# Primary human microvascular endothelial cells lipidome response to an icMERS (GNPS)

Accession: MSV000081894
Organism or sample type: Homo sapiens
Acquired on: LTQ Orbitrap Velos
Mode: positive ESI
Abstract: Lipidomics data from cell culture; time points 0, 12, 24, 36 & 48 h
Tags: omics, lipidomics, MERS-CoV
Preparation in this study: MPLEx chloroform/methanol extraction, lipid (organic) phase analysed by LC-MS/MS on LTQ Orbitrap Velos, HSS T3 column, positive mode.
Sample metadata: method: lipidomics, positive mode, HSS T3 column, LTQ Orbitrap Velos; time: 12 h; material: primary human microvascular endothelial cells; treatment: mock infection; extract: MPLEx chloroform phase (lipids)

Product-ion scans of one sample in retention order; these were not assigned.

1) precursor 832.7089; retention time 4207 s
S (30-100%): 184.0049, 561.4731. M (5-30%): 533.4384, 535.4660, 547.4597, 573.4854, 575.4594, 706.4009, 814.8269, 815.7381. W (0-5%): 563.5051, 797.8436.

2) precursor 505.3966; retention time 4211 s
S (30-100%): 487.4850. M (5-30%): 111.1140, 123.0827, 137.1251, 180.8767, 267.3116, 281.1923, 435.4698, 488.4276. W (0-5%): 139.1561, 241.2874, 249.2734, 252.8514, 265.2290, 283.2292, 407.4766, 418.4281.

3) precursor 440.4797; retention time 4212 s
S (30-100%): 282.3203, 352.4310. M (5-30%): 272.3102, 286.3128, 300.3347, 384.4110.

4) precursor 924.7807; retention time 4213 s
S (30-100%): 467.3902, 493.4420, 509.4161, 577.5997, 593.5671, 737.6409, 748.7409, 765.6736. M (5-30%): 439.4136, 483.4004, 491.4370, 495.4786, 521.5029, 549.6164, 605.6662, 653.5731, 747.7277, 766.6695.

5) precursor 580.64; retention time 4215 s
S (30-100%): 562.6601, 563.6470. M (5-30%): 296.3272, 300.3405, 324.3783, 338.3547, 356.4039, 561.6371.

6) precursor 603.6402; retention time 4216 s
S (30-100%): 585.6967. M (5-30%): 151.1313, 165.1125, 265.1465, 337.3789, 339.4030, 351.3964, 365.3811, 379.4044, 393.4263, 407.4629, 449.5446, 463.5332, 505.5992, 519.5557, 533.6749, 547.6041, 586.6888.

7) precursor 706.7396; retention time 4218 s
S (30-100%): 672.7768, 690.7664. M (5-30%): 654.7452, 672.1124, 689.8256.

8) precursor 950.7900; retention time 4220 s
S (30-100%): 493.4019, 509.3777, 603.5628, 763.6848, 791.7354. M (5-30%): 463.3640, 465.3860, 491.3771, 521.4470, 605.5228, 619.5618, 631.6020, 679.5488, 745.6549, 762.7930, 773.6924, 774.6959, 792.6902.

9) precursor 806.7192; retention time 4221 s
S (30-100%): 535.5438, 549.5453. M (5-30%): 507.5312, 509.5444, 521.5123, 533.5582, 547.5706, 561.5657, 563.5532, 789.8268.

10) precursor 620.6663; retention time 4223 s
S (30-100%): 620.6675. M (5-30%): 284.2935, 340.3561. W (0-5%): 284.3288, 312.3247.

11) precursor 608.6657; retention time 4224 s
S (30-100%): 370.3711, 590.7945, 591.6707. M (5-30%): 296.3711, 300.3137, 352.4158, 356.3853, 576.6236. W (0-5%): 357.4067.

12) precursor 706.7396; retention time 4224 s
S (30-100%): 184.0725. M (5-30%): 95.0849, 96.0426, 352.3945, 366.3688, 453.2984, 622.6899, 688.7355. W (0-5%): 104.9357, 249.2386, 284.2927, 323.3341, 335.2486.

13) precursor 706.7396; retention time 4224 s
S (30-100%): 671.7432. M (5-30%): 653.7570, 688.8213, 689.7645.

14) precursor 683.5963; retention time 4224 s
S (30-100%): 115.0205, 143.0154. M (5-30%): 144.0191, 161.0258, 552.6054, 553.6086. W (0-5%): 116.0241.

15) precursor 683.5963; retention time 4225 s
S (30-100%): 413.3174, 414.2964. M (5-30%): 431.3314, 432.3208, 553.6385. W (0-5%): 142.9703, 552.6284.

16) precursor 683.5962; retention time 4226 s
S (30-100%): 115.0206, 143.0155. M (5-30%): 161.0260, 201.1266, 552.6055.

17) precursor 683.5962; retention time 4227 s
S (30-100%): 413.3505. M (5-30%): 412.7379, 431.3232, 552.6600.

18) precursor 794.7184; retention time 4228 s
S (30-100%): 495.4921, 521.5529, 523.5040, 549.5117. M (5-30%): 535.5150, 577.5755, 777.7752. W (0-5%): 537.5261.

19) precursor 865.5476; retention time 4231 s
S (30-100%): 473.5117, 491.4929. M (5-30%): 339.9532, 847.8536, 848.5126.

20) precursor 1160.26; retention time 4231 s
S (30-100%): 580.7059, 581.6667, 582.7302.

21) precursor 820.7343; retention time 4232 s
S (30-100%): 521.5641, 549.5715, 575.5770. M (5-30%): 547.6334, 803.8068.

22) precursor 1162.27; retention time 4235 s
S (30-100%): 581.1325, 581.7678, 582.4557.

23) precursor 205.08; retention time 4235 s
S (30-100%): 99.0696, 138.1726, 190.0514, 205.0779.

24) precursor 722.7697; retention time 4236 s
S (30-100%): 687.7578, 704.9572, 705.7686. M (5-30%): 647.7261, 669.8514. W (0-5%): 646.9352.

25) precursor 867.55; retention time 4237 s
S (30-100%): 473.5111, 475.5631, 491.4889, 492.5548, 493.4855, 849.9135. M (5-30%): 339.9271, 340.9784, 341.9048, 474.4985, 599.5769, 682.5692, 807.9278, 809.9521, 848.9422, 850.7100. W (0-5%): 361.4049, 613.6886.

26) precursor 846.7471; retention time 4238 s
S (30-100%): 547.5964, 575.5906, 829.8585. M (5-30%): 549.5651, 573.6390, 601.6016. W (0-5%): 603.6262.

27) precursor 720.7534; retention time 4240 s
S (30-100%): 702.9331, 703.7516. M (5-30%): 339.3082, 353.3299, 685.7557. W (0-5%): 184.0533, 283.2329, 297.2303, 311.2588, 325.3057, 367.3835, 381.4714, 395.4282, 409.4029.

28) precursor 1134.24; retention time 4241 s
S (30-100%): 552.7574, 553.6643, 554.6079, 580.8598, 581.7205, 582.6251.

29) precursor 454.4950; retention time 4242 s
S (30-100%): 300.3626, 384.4727. M (5-30%): 272.2890, 367.4429, 398.4756. W (0-5%): 284.3229.

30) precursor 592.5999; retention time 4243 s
S (30-100%): 270.2968, 298.3044, 326.3690, 338.3891, 354.3939, 382.4371. M (5-30%): 282.3544, 308.3798, 310.3722, 336.3745, 364.4123, 574.6490.

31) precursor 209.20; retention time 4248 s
S (30-100%): 149.0007, 167.0408, 191.0457. M (5-30%): 139.1365.

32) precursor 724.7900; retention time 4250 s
S (30-100%): 706.7648. M (5-30%): 364.2336, 669.5547, 688.7319, 689.7268, 707.7265. W (0-5%): 361.2919, 705.8436.

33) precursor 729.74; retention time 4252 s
S (30-100%): 711.7802. M (5-30%): 365.3674, 379.4199, 421.4083, 435.4050, 449.3936, 463.4748, 491.5270, 505.4877, 519.5329, 533.4886, 547.5554, 561.5576, 575.6601, 589.6489, 603.6962, 645.6967, 693.7957.

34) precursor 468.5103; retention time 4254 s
S (30-100%): 338.3766, 340.3922, 356.3872, 468.5114. M (5-30%): 282.3143, 412.4495. W (0-5%): 424.4859.

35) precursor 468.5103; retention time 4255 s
S (30-100%): 339.4173, 340.4070, 356.4306. M (5-30%): 412.5002.

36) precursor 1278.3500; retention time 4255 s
S (30-100%): 281.0354, 341.0034, 355.0724, 356.0969, 429.0667, 430.1207, 431.1603, 503.1571. M (5-30%): 282.1340, 324.9949, 342.0300, 343.0591, 357.0858, 504.2646, 505.1509, 1260.2125, 1261.3109, 1278.3322.

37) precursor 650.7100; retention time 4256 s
S (30-100%): 633.7789. M (5-30%): 295.3442, 300.3406, 310.3734, 323.3904, 368.4480, 632.9557.

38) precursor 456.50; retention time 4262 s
S (30-100%): 301.3279, 302.3310. M (5-30%): 300.3246.

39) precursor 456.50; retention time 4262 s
S (30-100%): 301.3871, 302.3460. M (5-30%): 300.4247.

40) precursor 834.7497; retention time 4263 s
S (30-100%): 535.5004, 549.5296, 561.5458, 563.5295, 575.5353. M (5-30%): 537.5285, 547.5488, 577.5553, 589.5633, 817.8173.

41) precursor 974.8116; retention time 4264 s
S (30-100%): 653.6429, 957.8688. M (5-30%): 625.6013, 627.6019, 629.6375, 651.5944, 655.6556, 675.6122, 701.6408, 939.8915. W (0-5%): 313.2902, 339.3184, 623.5611.

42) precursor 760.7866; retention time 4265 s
S (30-100%): 184.0504, 742.8477, 743.8765. M (5-30%): 704.7634, 724.8678, 725.9396, 728.9062.

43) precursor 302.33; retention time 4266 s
S (30-100%): 284.3310. M (5-30%): 285.1679.

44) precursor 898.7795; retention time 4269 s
S (30-100%): 881.8558. M (5-30%): 549.5502, 575.5772, 577.6102, 599.5889, 601.6213, 603.6223, 625.5989, 627.6398, 653.6455, 863.8461.

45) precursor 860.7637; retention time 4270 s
S (30-100%): 561.5682, 563.5050, 575.5624, 587.5476, 589.5884, 601.5901, 843.8590. M (5-30%): 533.4941, 535.5299, 547.5289, 549.5524, 573.5594, 577.5974, 591.5441, 603.5941, 615.5663, 825.8663, 843.1401.

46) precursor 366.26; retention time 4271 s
S (30-100%): 197.0590, 366.2632. M (5-30%): 107.0637.

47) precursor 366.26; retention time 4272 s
S (30-100%): 309.0764, 311.2400, 339.2669, 340.1467, 348.2572, 349.2643. M (5-30%): 121.1171, 173.1866, 197.1328, 198.1287, 226.2229, 278.2061, 296.3100, 303.3083, 320.3161, 321.2477, 324.3435, 331.3712.

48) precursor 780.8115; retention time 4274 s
S (30-100%): 392.4389, 509.5806, 727.9398, 745.9206, 762.8335, 763.7716. M (5-30%): 389.4128, 390.3420, 420.3442, 639.6884, 673.8824, 692.8043, 697.9904, 709.7807, 715.9478, 717.9454, 745.2853, 761.9109.

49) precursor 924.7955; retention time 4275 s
S (30-100%): 625.5626, 907.8001. M (5-30%): 575.5679, 577.5568, 601.5609, 603.5652, 651.5750, 653.5442, 889.7998. W (0-5%): 627.5644, 631.6271.

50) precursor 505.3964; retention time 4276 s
S (30-100%): 109.0766, 137.0767, 193.1916, 295.3312, 323.3779, 337.4026, 351.3452, 365.4217, 393.4536, 421.4748, 449.5502, 488.4960. M (5-30%): 123.1659, 151.1739, 165.1617, 211.2249, 459.4120, 470.1439.

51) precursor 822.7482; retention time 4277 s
S (30-100%): 523.5220, 549.5497, 551.4918, 577.5460. M (5-30%): 495.4913, 563.5350, 805.7264. W (0-5%): 537.5242.

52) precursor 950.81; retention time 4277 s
S (30-100%): 603.5380, 651.5424, 933.8130. M (5-30%): 601.6032, 627.5828, 653.5689, 915.7999.

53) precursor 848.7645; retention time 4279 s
S (30-100%): 549.4865, 575.5484, 577.5142, 603.5444. M (5-30%): 521.4922, 831.7238.

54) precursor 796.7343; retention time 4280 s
S (30-100%): 523.5576, 551.5609. M (5-30%): 495.5260, 537.5593, 579.6138.

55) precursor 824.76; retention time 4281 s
S (30-100%): 524.5403, 525.5124, 550.5714, 551.5447, 552.5203, 553.5170, 578.6117, 579.5541. M (5-30%): 495.4973, 496.4752, 497.5730, 523.5654, 549.5717, 577.5646, 806.9974, 807.8182.

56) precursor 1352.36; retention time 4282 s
S (30-100%): 341.0044, 355.0466, 429.0687, 430.0823, 431.0653, 503.0220. M (5-30%): 281.0085, 324.9457, 325.9406, 326.9279, 342.0165, 343.0330, 356.1035, 357.1052, 415.0468, 504.1270, 505.1891, 1334.2928.

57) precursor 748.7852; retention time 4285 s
S (30-100%): 713.8237. M (5-30%): 695.7959, 712.9500, 731.1116, 731.8605.

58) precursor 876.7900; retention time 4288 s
S (30-100%): 576.6438, 577.5812, 578.5688, 579.5729, 602.6619, 603.6282, 605.6097, 859.8920. M (5-30%): 575.6696, 601.6716, 604.6041, 841.8847, 859.0671. W (0-5%): 548.5540, 549.5690.

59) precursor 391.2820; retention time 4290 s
S (30-100%): 113.1122, 149.0590, 279.1663. M (5-30%): 167.0414, 261.1223.

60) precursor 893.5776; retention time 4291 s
S (30-100%): 501.5271, 519.5270, 875.9099. M (5-30%): 339.9681, 580.7437, 837.8123, 865.9948, 875.1511, 876.7476.

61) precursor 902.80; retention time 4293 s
S (30-100%): 602.6445, 603.5880, 604.5590, 605.5382, 885.8824. M (5-30%): 601.6464, 867.8504, 884.8815.

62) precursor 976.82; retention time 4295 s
S (30-100%): 959.9318. M (5-30%): 603.6394, 625.6279, 627.6283, 629.6483, 651.6251, 653.6745, 655.6687, 675.6371, 677.6407, 703.6506, 941.9312.

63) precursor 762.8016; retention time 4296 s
S (30-100%): 184.0724. M (5-30%): 185.0761.

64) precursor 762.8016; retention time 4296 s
S (30-100%): 727.8669, 745.0417, 745.8864. M (5-30%): 184.0786, 325.3274, 339.2971, 493.5841, 577.6565, 744.0349. W (0-5%): 241.2201.

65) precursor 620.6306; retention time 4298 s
S (30-100%): 298.3092, 338.3768, 354.3718, 382.4028. M (5-30%): 282.3146, 326.3407. W (0-5%): 95.0849, 364.3927.

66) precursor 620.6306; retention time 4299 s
S (30-100%): 354.4258, 382.4549. M (5-30%): 326.3979.

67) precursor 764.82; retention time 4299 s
S (30-100%): 729.8325, 746.9389, 747.8409, 764.8248. M (5-30%): 689.5272, 711.8279. W (0-5%): 728.8672.

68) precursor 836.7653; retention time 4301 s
S (30-100%): 537.5450, 563.5867, 565.5681, 577.5798. M (5-30%): 509.5379, 523.5172, 535.5582, 549.5463, 551.5569, 591.6032, 819.8394.

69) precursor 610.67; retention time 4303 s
S (30-100%): 592.2974. M (5-30%): 296.9655, 298.0347, 353.6794, 591.6123.

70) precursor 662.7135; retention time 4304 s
S (30-100%): 340.3795. M (5-30%): 284.3235, 326.3737, 356.4030, 644.7381, 645.7360.

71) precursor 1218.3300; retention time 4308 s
S (30-100%): 609.0615, 609.7200, 610.4520.

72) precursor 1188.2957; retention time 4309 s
S (30-100%): 580.7255, 608.7431. M (5-30%): 581.6072, 609.5900.

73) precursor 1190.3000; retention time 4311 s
S (30-100%): 580.6362, 581.6399, 582.6427, 608.6676, 609.6705, 610.6736. M (5-30%): 583.6455, 611.6774. W (0-5%): 296.3299.

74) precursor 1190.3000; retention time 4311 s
S (30-100%): 580.7784, 581.6842, 582.6027, 608.8149, 609.7131, 610.6228.
